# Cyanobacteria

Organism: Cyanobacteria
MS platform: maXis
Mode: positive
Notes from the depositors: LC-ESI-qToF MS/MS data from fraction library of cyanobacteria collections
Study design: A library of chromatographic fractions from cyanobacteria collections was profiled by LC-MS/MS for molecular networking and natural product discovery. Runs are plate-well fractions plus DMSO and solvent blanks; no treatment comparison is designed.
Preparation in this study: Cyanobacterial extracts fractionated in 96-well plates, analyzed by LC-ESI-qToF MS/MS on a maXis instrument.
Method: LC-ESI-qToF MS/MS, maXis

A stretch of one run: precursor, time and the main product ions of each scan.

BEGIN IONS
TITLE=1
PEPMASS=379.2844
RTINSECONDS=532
379.2809 999
377.3171 39
254.1557 37
331.2427 37
239.0347 36
349.2708 34
376.2448 34
207.1744 32
158.9609 30
313.6711 29
377.0444 29
283.2577 28
377.2655 28
282.7187 27
199.1494 26
361.3317 26
144.0606 24
251.7795 24
135.1190 23
239.2163 23
309.2594 23
133.0942 22
END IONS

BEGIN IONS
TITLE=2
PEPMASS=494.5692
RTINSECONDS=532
494.5639 999
288.9210 221
379.2853 78
491.3984 71
242.2955 62
398.1706 60
425.3040 60
143.0067 57
426.3216 57
441.8073 56
466.2109 56
492.5535 56
226.9559 54
158.9598 52
356.2912 52
209.0148 51
289.9357 51
447.3769 51
465.3433 50
475.3486 50
220.9284 47
343.2047 47
END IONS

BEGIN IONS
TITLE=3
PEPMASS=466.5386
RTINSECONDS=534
466.5339 999
335.2850 111
313.7667 93
288.1663 77
156.0586 73
435.5135 73
329.2177 69
302.0398 67
332.9369 66
413.7335 66
419.2722 64
442.1761 63
349.3271 61
243.2878 58
387.1169 58
430.7954 58
236.0992 57
423.8178 55
226.9494 54
300.0610 53
423.2444 51
464.3226 51
END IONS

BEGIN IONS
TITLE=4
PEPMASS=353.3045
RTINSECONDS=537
353.3022 999
193.1570 98
331.3065 96
337.3116 91
314.3385 79
129.0558 76
229.2055 70
271.0820 70
125.0603 67
351.2001 58
END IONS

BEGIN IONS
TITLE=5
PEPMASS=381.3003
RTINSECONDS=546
381.2970 999
277.2872 48
244.9484 41
379.2843 41
245.1541 40
350.3471 38
280.1914 35
313.1835 35
341.2574 35
131.0029 34
364.2930 32
165.0892 32
106.9453 30
107.9666 29
281.3219 29
360.2434 29
253.1935 28
307.2296 28
363.1087 28
157.0996 27
209.1273 27
301.1722 27
END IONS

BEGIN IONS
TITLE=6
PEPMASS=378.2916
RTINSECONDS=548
378.2876 999
245.1606 247
317.2989 238
223.0522 224
240.9005 224
263.2001 224
312.8617 219
360.7880 219
226.1034 205
325.7030 205
338.9527 196
131.0039 191
242.9158 182
359.3189 177
335.8599 173
END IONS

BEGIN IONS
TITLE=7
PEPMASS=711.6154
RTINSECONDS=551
353.3017 999
381.2997 317
382.3028 162
354.3010 123
362.9228 83
355.3146 63
283.1910 62
405.2715 60
158.9636 58
391.3339 57
588.7797 57
226.9522 56
353.0381 55
363.9244 54
595.3854 54
263.1287 51
404.3505 50
279.0730 49
323.2252 49
339.2858 47
379.2845 47
409.1231 47
END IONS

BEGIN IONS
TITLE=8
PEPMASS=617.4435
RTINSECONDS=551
617.4387 999
279.1937 151
361.2327 142
362.2378 100
263.1319 42
288.9168 39
383.2263 38
347.1802 37
573.2222 37
305.1713 36
393.4274 35
521.5764 35
357.1523 33
207.1660 33
335.2651 33
360.8933 33
493.2183 33
250.1150 32
226.9568 30
343.2161 30
392.3110 30
273.1039 29
END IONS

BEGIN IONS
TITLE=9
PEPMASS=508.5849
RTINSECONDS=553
508.5800 999
474.2905 105
191.1756 83
207.1745 83
329.7991 81
197.0597 79
216.9265 79
463.2377 79
467.0494 74
198.9866 72
409.2678 72
270.3217 70
378.2861 70
246.9959 68
461.0770 66
288.9132 65
303.1682 65
445.0094 65
489.3712 65
506.4216 63
464.4997 61
505.3597 61
END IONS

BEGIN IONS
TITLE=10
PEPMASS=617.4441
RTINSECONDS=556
617.4385 999
361.2332 96
279.1908 64
362.2348 41
363.2396 13
280.1931 13
343.2240 13
157.0270 9
614.3763 9
439.0002 9
364.2428 8
292.1576 8
180.1071 8
303.0882 8
524.3382 8
86.0114 7
127.0330 7
173.1298 7
251.0850 7
615.3941 7
135.1166 7
216.0565 7
END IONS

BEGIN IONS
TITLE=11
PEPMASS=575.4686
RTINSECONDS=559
575.4618 999
321.2407 233
275.2036 157
301.1735 95
107.0481 87
240.1714 81
417.1893 81
226.9486 79
394.9443 79
460.8759 79
257.1892 75
290.0272 75
117.0701 73
191.1397 70
473.4844 70
164.1416 68
214.1039 68
246.1457 65
573.5646 65
107.0934 63
303.2651 63
539.2964 63
END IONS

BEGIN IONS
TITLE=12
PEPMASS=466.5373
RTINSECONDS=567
466.5320 999
269.1906 53
242.2809 49
409.2958 47
158.9684 44
168.1823 41
243.2814 41
463.9489 41
296.1981 40
231.1253 38
464.5493 38
390.2122 37
383.2376 36
389.2653 35
425.1418 33
231.0920 32
359.1898 32
END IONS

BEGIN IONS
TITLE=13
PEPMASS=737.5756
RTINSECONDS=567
737.5682 999
381.2953 254
379.2774 160
735.4760 141
733.4150 139
494.5946 119
345.1654 108
469.3447 102
220.9373 98
312.2909 98
289.0688 96
380.3289 96
410.2305 94
708.4536 86
497.2794 80
377.3343 78
735.4370 78
311.9182 76
734.4370 76
413.2554 74
469.3749 74
226.9536 72
END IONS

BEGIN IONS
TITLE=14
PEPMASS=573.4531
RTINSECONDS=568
573.4457 999
301.1713 116
571.3908 111
530.1144 97
504.3831 95
426.3774 84
109.0610 79
207.1026 79
213.0740 75
371.1581 75
553.4054 75
393.2884 72
415.3493 72
483.7642 70
570.8361 66
258.2469 63
268.8638 63
276.2005 63
534.7436 63
END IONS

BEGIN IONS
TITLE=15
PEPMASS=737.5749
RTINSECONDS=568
379.3100 999
352.8952 652
381.2956 504
237.1151 487
382.3085 487
362.9751 446
407.3287 438
446.2440 430
671.4738 413
311.1555 405
494.5619 397
264.9359 388
450.8427 380
380.3171 372
603.4339 372
293.1093 363
158.9607 355
447.8978 355
223.1703 347
353.3033 339
495.5666 330
349.2853 322
END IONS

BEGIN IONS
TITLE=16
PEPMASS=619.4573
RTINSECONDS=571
619.4547 999
617.4342 421
363.2535 296
279.1896 211
364.2712 125
361.2455 117
365.2510 114
193.1207 79
519.9187 79
167.1181 64
617.5981 61
361.1468 60
293.1338 58
332.2617 58
394.1541 58
573.3271 58
446.8633 57
506.1603 57
195.0589 55
416.8606 55
251.1296 54
277.1778 54
END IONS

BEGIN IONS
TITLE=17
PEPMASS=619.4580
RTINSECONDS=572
619.4528 999
363.2489 278
617.4342 251
279.1937 179
463.1356 98
494.5889 74
488.8734 73
465.1328 71
377.1912 66
382.2757 66
209.1011 62
208.1811 60
450.1292 60
127.1048 57
277.1409 56
294.1395 56
303.2304 56
280.2017 54
566.8823 53
594.0935 53
327.2592 52
497.7276 52
END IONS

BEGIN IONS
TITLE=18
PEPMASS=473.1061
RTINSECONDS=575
471.1023 999
473.1017 877
172.1135 408
471.3300 229
116.0538 147
286.0483 124
210.1184 101
158.9610 98
435.2972 89
194.9393 87
382.8366 82
137.9283 78
174.1109 75
390.9283 75
470.3242 75
287.0439 71
471.2267 69
173.1201 67
262.1706 66
308.8852 64
327.2739 64
359.0391 64
END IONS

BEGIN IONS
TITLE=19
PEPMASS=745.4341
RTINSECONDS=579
361.2319 999
745.4283 750
527.2929 342
362.2370 260
241.1182 214
242.1185 179
741.4564 142
259.1274 137
358.2247 122
161.0917 120
234.1061 120
743.4141 118
146.0597 113
317.1775 107
174.0451 105
362.9185 105
258.1896 98
354.2353 98
231.0405 96
151.0715 92
540.8920 92
697.9821 92
END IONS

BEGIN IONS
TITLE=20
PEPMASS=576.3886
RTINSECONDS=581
576.3837 999
573.4492 228
573.3821 171
574.4018 160
199.1245 130
506.8641 115
159.1169 111
574.4528 107
314.2819 105
369.0840 105
552.0363 105
323.2614 100
439.2476 92
572.9227 92
227.0590 90
158.9612 87
565.8748 87
235.1310 85
482.7594 85
574.6177 85
207.0918 83
301.1690 81
END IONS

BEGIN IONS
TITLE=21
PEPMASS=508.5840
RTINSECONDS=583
508.5818 999
226.9434 99
270.3140 94
493.5543 78
306.9052 75
506.5525 75
447.8777 71
158.9636 66
257.3048 65
301.1721 60
465.2479 60
133.9925 59
107.0029 56
382.2101 55
391.3457 52
506.2991 52
467.2355 39
END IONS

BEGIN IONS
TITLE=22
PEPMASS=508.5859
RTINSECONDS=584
254.1570 999
284.2939 980
465.3908 980
308.8853 851
251.1295 795
372.8939 758
505.3769 740
336.2205 721
243.9308 684
301.1686 684
238.9179 666
341.1874 666
335.2942 647
371.1588 647
465.3350 647
506.5626 573
END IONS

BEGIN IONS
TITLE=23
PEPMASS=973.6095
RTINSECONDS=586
629.2755 999
630.2802 382
631.2773 137
226.9507 65
634.8267 36
702.8653 34
632.2785 31
670.3117 30
242.9346 28
892.3812 27
759.2428 25
557.2914 24
853.8104 23
221.0919 23
423.3476 23
770.7534 23
838.8278 23
881.2504 23
624.7574 22
109.1051 22
762.7872 22
970.6585 22
END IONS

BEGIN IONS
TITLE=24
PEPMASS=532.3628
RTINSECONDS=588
532.3552 999
529.3677 141
521.3579 118
381.7541 109
529.4605 109
254.1425 105
303.1434 105
436.2187 105
373.2083 103
367.3144 101
284.8473 99
235.1271 93
137.1274 88
133.1113 86
174.0948 86
231.7790 86
298.1671 84
362.9200 84
512.3572 84
306.8905 82
463.3697 80
485.8325 80
END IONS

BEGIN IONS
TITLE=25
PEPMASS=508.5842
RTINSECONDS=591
508.5793 999
329.2368 61
397.2401 53
506.5725 51
276.1607 50
506.2038 48
505.4224 46
373.2112 42
308.8903 39
478.7342 39
256.3059 38
470.4010 38
284.3403 38
257.1158 37
262.1797 37
466.3607 37
188.1036 36
471.1049 35
475.2914 35
474.8013 34
411.4684 34
439.3377 34
END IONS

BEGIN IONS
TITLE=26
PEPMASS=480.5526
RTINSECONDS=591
279.1915 999
480.5456 800
280.1924 272
307.1819 92
398.2455 83
439.1375 82
247.1675 80
270.3245 77
295.2154 77
271.3169 73
382.3064 70
281.2019 63
278.0758 62
424.8745 62
456.3106 62
256.2952 60
END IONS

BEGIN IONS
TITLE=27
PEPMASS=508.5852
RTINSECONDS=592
301.1680 999
352.8465 910
373.7238 880
382.8437 761
482.7446 746
294.1767 612
270.3115 582
443.1841 567
465.2567 567
95.0859 552
506.4233 552
313.2654 522
410.4659 522
506.5652 477
306.8995 462
489.8093 462
END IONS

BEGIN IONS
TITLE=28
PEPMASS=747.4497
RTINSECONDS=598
747.4423 999
529.3140 807
363.2502 779
525.2845 341
745.4263 295
530.3160 238
744.4022 233
364.2505 174
466.5338 171
361.2345 133
608.8716 130
371.1704 121
158.9686 119
365.1975 117
132.9968 112
318.1286 112
362.2421 112
532.3174 110
576.4241 110
364.2853 107
365.2410 107
492.3789 103
END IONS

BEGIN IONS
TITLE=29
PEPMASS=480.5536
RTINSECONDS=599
480.5504 999
181.0572 57
455.3520 56
444.3071 53
135.1170 50
279.1888 47
343.1287 45
453.2521 44
278.1797 41
404.7554 41
477.3859 40
228.2723 38
426.0338 38
444.8046 38
478.3137 38
368.1898 36
439.1517 36
440.3412 35
193.0905 34
412.3546 34
463.4100 34
END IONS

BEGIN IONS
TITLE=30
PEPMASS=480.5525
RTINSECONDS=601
480.5497 999
463.4100 187
437.3448 112
226.9500 66
198.1623 61
283.1879 58
257.3082 55
393.3805 53
209.1936 52
263.1063 51
279.1981 49
421.3632 49
370.1782 47
407.2456 47
445.3992 47
465.3569 46
197.1550 45
264.0498 45
444.8001 45
464.4257 44
297.7935 42
438.3344 42
END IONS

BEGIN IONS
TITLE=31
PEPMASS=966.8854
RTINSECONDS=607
494.5656 999
495.3027 685
495.5686 286
496.3043 155
226.9498 121
497.2996 90
498.3032 89
497.5819 80
496.5724 74
161.0457 72
966.8852 71
930.6848 65
184.8934 62
692.8270 62
227.9497 61
531.2941 61
430.9246 58
131.9980 57
216.9256 57
763.6570 55
207.9518 54
762.7937 54
END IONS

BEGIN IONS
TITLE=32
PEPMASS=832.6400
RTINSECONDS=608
495.2986 999
496.3015 323
497.2974 153
494.5677 132
226.9522 114
770.8415 90
566.8785 72
451.3723 64
452.3919 62
498.1459 59
395.8948 56
585.4476 55
242.9310 53
494.7712 53
496.3680 53
288.9215 52
310.0969 52
468.2335 52
498.9770 52
498.3148 51
360.3228 50
536.3293 50
END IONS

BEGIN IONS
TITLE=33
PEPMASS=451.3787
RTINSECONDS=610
451.3723 999
413.2677 126
310.1666 101
414.2581 85
318.8777 81
116.1031 74
306.8944 72
338.3514 72
407.3332 72
188.0184 68
381.2935 58
END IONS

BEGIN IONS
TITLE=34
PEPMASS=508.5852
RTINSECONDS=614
508.5815 999
255.1639 68
257.3176 57
270.3132 53
428.9220 53
409.2318 49
203.0359 48
506.5686 47
288.9304 45
506.3439 43
271.3209 42
240.1532 39
285.3117 38
491.3946 38
301.1756 37
302.1816 37
461.0859 36
494.3904 36
226.9522 35
170.1628 34
314.8358 34
362.9247 34
END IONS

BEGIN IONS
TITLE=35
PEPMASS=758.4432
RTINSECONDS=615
758.4381 999
700.3989 133
504.2281 117
226.9493 108
698.4141 102
689.5185 99
382.3115 82
698.4693 82
662.4318 81
755.4445 76
287.1673 73
405.1396 72
756.4020 72
463.2940 70
602.5461 67
441.3229 66
687.4440 63
386.8586 61
431.1840 61
456.8563 61
459.1351 61
490.1735 61
END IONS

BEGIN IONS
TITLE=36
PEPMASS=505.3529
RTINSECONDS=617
505.3516 999
301.1703 573
445.3284 373
502.3362 320
399.2841 306
284.3244 293
503.3426 286
122.0559 266
254.2905 266
368.8009 260
317.2491 253
501.9024 253
503.3805 253
184.8934 246
275.1901 246
167.0282 240
320.8788 240
256.2969 200
388.8474 193
END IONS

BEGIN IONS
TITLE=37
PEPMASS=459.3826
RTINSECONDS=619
459.3789 999
158.9617 143
438.3619 104
457.3181 96
352.3430 90
121.9701 82
184.8903 75
226.9089 74
381.2925 63
456.3161 61
360.3152 59
123.0606 56
267.8928 56
403.2309 56
END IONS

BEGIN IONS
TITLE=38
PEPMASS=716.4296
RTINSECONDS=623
716.4257 999
226.9500 94
442.8701 66
445.8713 52
343.1649 51
461.3087 46
448.8982 45
329.2397 43
360.3420 43
158.9763 41
177.1656 41
315.1859 41
381.3239 41
636.7582 40
252.8739 39
253.8782 39
242.9229 38
298.1097 38
655.4661 38
185.0153 37
460.2265 37
714.3742 37
END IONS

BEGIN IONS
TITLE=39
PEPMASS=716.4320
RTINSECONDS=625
716.4254 999
432.2269 15
424.2441 11
443.2380 9
301.1783 7
430.9156 6
478.2321 6
434.2257 6
447.8984 6
480.2342 6
363.1958 5
460.2221 5
158.9646 5
223.1022 5
654.6498 5
END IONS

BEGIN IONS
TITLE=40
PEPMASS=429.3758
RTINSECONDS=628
429.3718 999
226.9508 265
95.0831 76
187.1490 51
175.1120 50
227.9546 41
427.3622 40
158.9651 39
426.3667 38
369.3053 37
427.3014 32
109.1028 30
161.0920 29
346.2388 29
149.1364 28
211.1471 28
294.9384 28
215.1382 26
131.0837 26
402.7951 26
188.9039 25
225.1613 25
END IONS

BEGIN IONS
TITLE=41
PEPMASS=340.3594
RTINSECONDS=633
340.3568 999
338.3462 126
254.2462 62
321.3072 50
233.2274 47
295.3293 44
163.1464 41
301.1725 41
209.1965 37
135.1156 36
212.1982 36
300.7064 36
186.1839 35
268.2678 35
338.1177 34
140.0591 33
227.2150 33
322.3183 33
338.3007 33
280.3049 33
324.2856 32
303.3059 26
END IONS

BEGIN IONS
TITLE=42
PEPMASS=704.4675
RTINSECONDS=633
704.4604 999
226.9483 310
430.9113 275
158.9616 263
566.8900 120
294.9366 117
634.8930 89
362.9317 85
634.8597 81
295.9521 59
413.2603 59
668.4829 58
279.1797 57
448.2483 56
492.3952 54
301.1800 53
279.2163 51
494.5989 51
329.2288 50
363.3593 50
406.9124 50
560.3395 50
END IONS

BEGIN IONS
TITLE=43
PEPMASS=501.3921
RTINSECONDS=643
226.9511 999
158.9639 181
362.9297 161
501.3904 156
499.3570 148
294.9432 116
184.8860 113
227.9510 105
228.9601 102
498.5868 96
301.1751 92
363.9330 82
456.8274 79
388.8583 76
434.8833 70
227.9779 66
370.3269 66
226.8614 63
418.8632 63
302.1858 62
68.0189 60
235.1313 60
END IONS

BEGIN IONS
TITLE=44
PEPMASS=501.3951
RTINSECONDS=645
226.9499 999
158.9622 231
362.9255 187
301.1710 144
184.8959 138
300.0548 112
320.8937 110
491.7885 100
363.0071 98
216.9242 97
498.4891 97
341.3096 95
388.8444 95
430.3793 91
498.2714 91
412.2460 89
280.3120 83
499.3071 83
320.8637 76
365.0995 74
227.9538 70
182.8857 68
END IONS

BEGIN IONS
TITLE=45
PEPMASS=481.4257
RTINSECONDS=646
481.4237 999
441.2983 125
442.3003 48
140.9725 32
441.9182 32
206.0425 28
270.3229 25
268.3044 24
298.9152 24
479.3103 24
226.9566 24
191.1186 22
439.1456 22
464.5183 21
335.6564 21
443.3168 21
478.3149 21
231.2444 20
319.8361 20
303.8596 19
394.3137 19
356.1126 19
END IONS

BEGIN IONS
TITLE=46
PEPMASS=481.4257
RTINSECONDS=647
481.4208 999
441.2912 188
442.3177 72
158.9701 61
256.2987 56
478.4312 53
479.4417 51
126.1242 48
479.9125 48
372.7946 47
442.4026 47
206.0363 46
380.2016 45
433.3278 43
439.1350 43
400.1239 41
410.4613 40
417.1537 40
242.2907 36
413.2597 33
END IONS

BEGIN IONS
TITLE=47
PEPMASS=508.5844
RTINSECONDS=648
508.5807 999
256.2654 45
398.6522 40
155.1774 38
238.9078 37
471.7246 35
240.9067 34
306.8946 34
313.2701 33
371.2169 31
301.1687 30
504.1370 30
320.8612 29
376.8984 29
439.1392 29
226.9603 28
506.5818 28
158.9563 27
505.3150 27
212.2388 26
270.3158 26
207.1033 25
END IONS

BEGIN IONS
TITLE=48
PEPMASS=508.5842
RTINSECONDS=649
508.5767 999
506.5250 75
441.2962 67
464.5177 44
226.9509 41
306.1871 37
472.7789 37
474.2904 37
323.7977 36
442.2886 34
480.2778 34
256.2769 34
270.3085 34
505.8151 33
347.3319 32
388.3156 31
257.2695 31
272.3083 31
489.5120 31
312.3156 30
374.1592 30
346.7980 29
END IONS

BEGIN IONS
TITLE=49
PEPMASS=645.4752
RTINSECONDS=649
645.4701 999
333.2028 202
226.9473 148
389.2288 87
362.9301 86
643.4798 77
643.4153 71
89.8936 69
642.9392 66
333.3180 60
257.2375 58
301.1803 56
242.9245 54
251.1230 54
399.2079 54
597.9664 53
375.9052 51
642.2883 51
388.8492 50
407.2610 50
547.3874 50
300.9129 49
END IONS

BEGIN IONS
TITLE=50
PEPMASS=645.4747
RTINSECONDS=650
645.4707 999
226.9484 146
333.2017 130
389.2246 124
334.2063 115
313.2695 100
642.5184 83
643.4492 78
634.5742 77
158.9688 75
623.5274 69
183.1113 67
420.8725 66
609.5617 66
335.2047 63
302.1814 61
386.1968 61
185.0366 60
362.9340 60
393.2811 60
315.1959 58
442.8840 58
END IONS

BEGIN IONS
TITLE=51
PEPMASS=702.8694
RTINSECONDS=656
430.9145 999
226.9496 915
158.9628 597
362.9207 371
498.8917 260
566.8883 233
494.5658 169
227.9469 138
242.9305 127
265.1791 111
427.3604 111
203.0497 109
401.2342 102
478.3906 102
90.9743 95
291.8976 95
301.1724 95
431.9088 95
680.0367 95
435.2260 93
438.5081 93
554.7689 93
END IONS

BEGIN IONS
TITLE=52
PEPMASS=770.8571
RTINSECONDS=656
226.9494 999
362.9288 457
498.9002 316
158.9598 310
566.8846 268
430.9162 262
227.9528 127
430.9557 112
634.8790 112
494.5723 94
568.9975 92
702.8491 90
438.1999 86
441.2926 86
702.7960 86
637.5350 84
697.3351 84
136.1133 82
189.1690 82
286.9845 80
332.8890 80
641.7986 79
END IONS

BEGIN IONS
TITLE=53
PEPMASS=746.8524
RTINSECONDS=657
709.3782 999
710.3815 592
226.9495 220
711.3786 203
320.8619 107
430.9236 83
711.1694 80
158.9636 79
472.9396 79
681.5804 67
743.6758 67
744.8270 66
744.4491 65
715.0493 61
710.8085 59
292.9635 58
522.5861 58
252.8800 57
526.8443 55
216.9296 54
242.9279 54
138.0266 53
END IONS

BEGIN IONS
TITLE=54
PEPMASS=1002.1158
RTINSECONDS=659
494.5662 999
495.5691 445
226.9502 277
496.5726 186
634.8705 123
362.9275 119
158.9618 113
330.9939 107
915.2197 103
250.9630 101
997.6624 97
243.9376 91
313.2775 91
922.7797 91
509.6017 89
435.1822 83
823.0773 83
301.2177 81
438.5017 81
592.8060 81
499.0402 79
515.8660 79
END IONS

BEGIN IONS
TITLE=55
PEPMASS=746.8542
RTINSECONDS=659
709.3816 999
710.3847 322
711.3755 138
693.3460 78
430.9167 56
200.9527 55
190.1647 49
226.9504 49
495.5620 47
158.9673 46
598.7132 45
609.1803 44
338.8285 41
476.3661 40
522.5903 39
602.6937 39
362.9252 37
235.1351 36
404.9480 36
456.8231 36
561.8724 36
677.4779 36
END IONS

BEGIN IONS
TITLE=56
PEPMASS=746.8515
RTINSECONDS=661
709.3799 999
710.3807 268
746.8506 115
711.3803 113
693.3468 58
430.9214 38
226.9491 36
744.8235 35
711.4901 30
694.3616 29
653.3078 28
134.9979 27
744.5130 26
494.5738 26
100.1196 24
242.9221 24
210.1247 24
326.2278 24
328.8969 23
374.1795 22
388.8572 22
414.3335 22
END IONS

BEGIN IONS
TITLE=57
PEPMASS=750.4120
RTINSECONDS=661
709.3812 999
710.3834 394
711.3812 386
712.3821 165
226.9506 59
693.3492 56
695.3520 40
746.8450 38
713.3810 35
747.8493 32
694.3462 28
362.9253 24
653.3331 22
END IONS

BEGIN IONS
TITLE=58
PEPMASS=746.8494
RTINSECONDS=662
709.3812 999
710.3864 429
711.3788 118
746.8459 60
693.3477 54
226.9507 49
744.8302 30
184.8911 24
158.9690 22
711.5148 22
743.7915 21
END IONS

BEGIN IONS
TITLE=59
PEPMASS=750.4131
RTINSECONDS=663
709.3823 999
711.3796 637
710.3843 491
712.3812 239
713.3828 81
750.4068 65
693.3531 64
226.9509 46
695.3561 43
746.8420 36
747.8412 32
158.9616 30
694.3572 24
711.5337 21
END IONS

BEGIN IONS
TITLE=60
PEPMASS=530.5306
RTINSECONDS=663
530.5276 999
226.9508 365
528.3663 104
528.8162 96
184.8992 89
396.0937 80
528.5508 80
158.9648 76
268.9532 76
301.1833 72
294.9365 70
401.1083 70
428.2844 70
473.4732 70
288.9209 69
227.9569 67
235.1252 67
478.5363 67
256.9703 65
528.6332 65
END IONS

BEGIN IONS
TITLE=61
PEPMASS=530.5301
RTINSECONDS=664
530.5283 999
226.9517 404
158.9636 296
528.5408 87
351.2014 80
352.8407 74
247.1311 72
279.1949 72
184.8856 64
497.3076 61
248.7545 60
418.3745 60
362.9198 58
485.3259 55
219.1312 51
381.2971 51
502.2375 51
527.4337 50
264.3122 49
294.9432 49
326.3033 49
464.2076 49
END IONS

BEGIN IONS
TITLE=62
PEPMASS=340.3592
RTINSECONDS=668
340.3561 999
338.3445 96
263.1387 81
133.9742 77
47.9955 71
239.8852 71
END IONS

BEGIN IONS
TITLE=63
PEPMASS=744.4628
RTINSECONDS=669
709.3749 999
744.4589 425
693.3514 137
235.1292 122
460.2704 95
742.4852 95
237.1219 90
467.9496 86
540.8146 86
132.9832 84
296.1713 82
621.4578 82
362.9316 80
716.9511 80
470.2861 79
566.5851 79
336.1662 75
653.3226 75
710.8781 75
742.8101 75
223.1264 73
226.9490 71
END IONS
